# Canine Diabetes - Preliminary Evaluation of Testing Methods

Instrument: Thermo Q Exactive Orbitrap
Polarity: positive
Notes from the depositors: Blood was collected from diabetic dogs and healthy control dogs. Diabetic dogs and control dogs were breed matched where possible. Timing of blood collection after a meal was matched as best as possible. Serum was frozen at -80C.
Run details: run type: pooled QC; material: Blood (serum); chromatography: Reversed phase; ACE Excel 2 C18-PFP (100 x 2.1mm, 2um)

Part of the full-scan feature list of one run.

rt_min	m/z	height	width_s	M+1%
7.55	193.9732	1.4e5	43	-
7.56	152.9468	1.2e5	320	-
7.57	131.1065	2.6e5	9	-
7.57	117.0908	2.3e5	8	-
7.57	77.9985	1.5e5	1	-
7.57	82.0221	4.6e5	2	-
7.58	194.1747	2.1e5	11	-
7.58	150.1204	1.5e5	10	-
7.58	77.9985	1.5e5	1	-
7.58	130.5088	1.7e5	63	-
7.58	135.0620	1.5e5	8	-
7.59	82.0221	5.0e5	4	-
7.60	83.5168	2.0e5	2	-
7.61	88.0757	2.1e5	17	-
7.61	90.5066	1.4e5	4	-
7.61	264.1414	1.1e5	2	-
7.61	156.0418	1.9e5	68	-
7.61	77.9985	1.6e5	2	-
7.62	113.0167	1.1e5	48	-
7.62	293.0718	1.1e5	2	-
7.63	147.0661	7.6e5	2	-
7.63	292.0674	6.3e5	2	-
7.63	134.0930	5.8e5	2	-
7.63	164.5615	5.2e5	2	33
7.63	246.0716	3.8e5	2	17
7.63	75.0297	3.0e5	1	-
7.63	146.0906	2.4e5	2	-
7.63	207.8029	1.3e5	1	-
7.63	308.0402	1.1e5	2	-
7.64	415.2234	7.3e5	1	42
7.64	227.0787	6.5e5	2	15
7.64	117.0564	3.6e5	2	-
7.64	147.0994	3.4e5	2	-
7.64	119.0713	3.3e5	2	7
7.64	153.0533	3.3e5	2	25
7.64	113.0354	3.3e5	3	-
7.64	88.0232	2.8e5	8	-
7.64	224.1101	2.2e5	2	-
7.64	227.0889	1.7e5	1	-
7.64	144.0483	1.7e5	2	-
7.64	146.0599	1.5e5	2	-
7.64	453.1707	1.5e5	1	23
7.64	208.4291	1.4e5	2	-
7.64	229.0921	1.4e5	2	-
7.64	209.2013	1.3e5	1	-
7.64	144.0807	1.1e5	1	-
7.64	84.0574	1.0e5	3	-
7.64	79.0178	7.4e5	2	-
7.64	163.0943	6.1e5	2	14
7.64	159.0918	2.5e5	2	-
7.64	412.2046	2.5e5	2	40
7.64	217.0502	2.3e5	2	-
7.64	130.0648	2.1e5	2	-
7.64	177.0581	1.5e5	2	-
7.64	108.5363	1.3e5	2	-
7.64	252.0795	1.2e5	2	-
7.64	289.0486	1.1e5	2	-
7.65	286.1093	1.4e5	1	-
7.65	358.2062	1.1e5	2	-
7.65	83.5168	1.9e5	3	-
7.65	308.0919	1.9e5	1	-
7.65	79.0178	6.0e5	9	-
7.65	102.0056	2.0e5	3	-
7.66	102.0627	1.6e5	2	-
7.66	193.1430	1.4e5	5	-
7.66	156.0417	2.1e5	10	-
7.66	215.1248	3.2e5	6	13
7.67	73.5316	1.1e5	5	-
7.67	83.5169	1.8e5	1	-
7.68	97.5144	3.6e5	171	-
7.68	102.0608	2.3e5	7	-
7.68	88.0756	2.1e5	3	5
7.68	90.5489	1.3e5	9	-
7.69	83.5169	2.1e5	2	-
7.70	82.0221	5.2e5	4	-
7.70	388.2530	4.9e5	2	15
7.70	73.5316	1.2e5	1	-
7.70	264.1415	1.1e5	2	20
7.70	393.2083	9.9e4	2	11
7.70	371.2267	9.0e4	2	-
7.70	95.0438	1.9e5	18	-
7.72	83.5168	1.8e5	2	-
7.72	90.5046	1.2e5	4	-
7.73	73.5316	1.3e5	5	-
7.73	97.9913	5.5e5	289	-
7.73	125.0595	1.1e5	9	-
7.73	90.5487	1.2e5	4	-
7.73	243.1821	1.0e5	4	28
7.74	111.1166	2.8e5	2	12
7.74	82.0191	9.0e4	2	-
7.75	77.9985	1.6e5	10	-
7.76	83.5169	1.9e5	2	-
7.76	90.5064	1.5e5	4	-
7.78	115.0752	7.0e5	3	-
7.78	102.0062	2.3e5	3	-
7.78	171.9926	5.8e5	239	-
7.78	83.5169	2.2e5	1	-
7.80	152.9468	1.1e5	51	-
7.81	82.5371	5.5e5	54	-
7.81	158.0961	6.5e5	3	12
